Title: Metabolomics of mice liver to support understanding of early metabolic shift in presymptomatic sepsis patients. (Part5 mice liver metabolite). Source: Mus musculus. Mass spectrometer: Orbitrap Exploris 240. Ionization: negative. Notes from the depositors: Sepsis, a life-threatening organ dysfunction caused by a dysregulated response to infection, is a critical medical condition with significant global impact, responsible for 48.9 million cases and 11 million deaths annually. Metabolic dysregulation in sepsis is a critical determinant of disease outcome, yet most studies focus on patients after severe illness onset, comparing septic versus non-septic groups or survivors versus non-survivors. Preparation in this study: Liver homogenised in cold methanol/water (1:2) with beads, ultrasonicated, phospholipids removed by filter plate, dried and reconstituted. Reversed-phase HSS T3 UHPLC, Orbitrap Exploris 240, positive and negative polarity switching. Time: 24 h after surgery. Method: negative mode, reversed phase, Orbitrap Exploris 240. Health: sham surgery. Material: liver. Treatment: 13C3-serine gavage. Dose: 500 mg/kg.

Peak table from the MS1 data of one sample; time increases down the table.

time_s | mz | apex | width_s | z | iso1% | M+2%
312 | 123.878 | 4.6e4 | 12 | - | - | -
313 | 197.808 | 7.7e4 | 13 | - | - | -
313 | 209.834 | 7.5e4 | 11 | - | - | -
313 | 195.811 | 6.8e4 | 12 | - | - | -
313 | 453.786 | 5.2e4 | 25 | - | - | -
313 | 252.916 | 4.7e4 | 12 | - | - | -
313 | 293.885 | 4.5e4 | 12 | - | - | -
314 | 308.125 | 2.4e5 | 3 | 1 | 13 | -
314 | 402.113 | 1.0e5 | 3 | - | - | -
314 | 329.220 | 6.4e4 | 4 | - | - | -
314 | 349.188 | 5.3e4 | 3 | - | - | -
314 | 201.889 | 4.8e4 | 13 | - | - | -
315 | 102.949 | 3.5e5 | 7 | - | - | -
315 | 313.971 | 2.4e5 | 3 | - | - | -
315 | 371.071 | 2.1e5 | 2 | - | - | -
315 | 239.903 | 2.0e5 | 27 | - | - | -
315 | 183.848 | 1.7e5 | 26 | - | - | -
315 | 323.999 | 1.4e5 | 3 | - | - | -
315 | 286.026 | 1.4e5 | 3 | - | - | -
315 | 287.034 | 1.3e5 | 3 | - | - | -
315 | 185.845 | 1.1e5 | 25 | - | - | -
315 | 275.997 | 9.7e4 | 3 | - | - | -
315 | 289.034 | 6.4e4 | 3 | - | - | -
315 | 255.096 | 5.1e4 | 3 | - | - | -
315 | 285.909 | 4.9e4 | 26 | - | - | -
315 | 330.036 | 4.7e4 | 3 | - | - | -
315 | 400.019 | 4.6e4 | 3 | - | - | -
315 | 257.078 | 6.7e4 | 3 | - | - | -
316 | 205.840 | 2.2e5 | 13 | - | - | -
316 | 197.902 | 1.8e5 | 15 | - | - | -
316 | 281.114 | 1.3e5 | 3 | - | - | -
316 | 430.194 | 1.2e5 | 3 | - | - | -
316 | 423.152 | 6.6e4 | 3 | - | - | -
317 | 430.243 | 8.1e4 | 3 | - | - | -
317 | 460.205 | 1.4e5 | 3 | - | - | -
317 | 257.914 | 9.3e4 | 26 | - | - | -
317 | 538.165 | 8.7e4 | 3 | - | - | -
318 | 359.958 | 2.4e5 | 3 | - | - | -
318 | 375.969 | 2.3e5 | 3 | - | - | -
318 | 396.026 | 2.2e5 | 3 | - | - | -
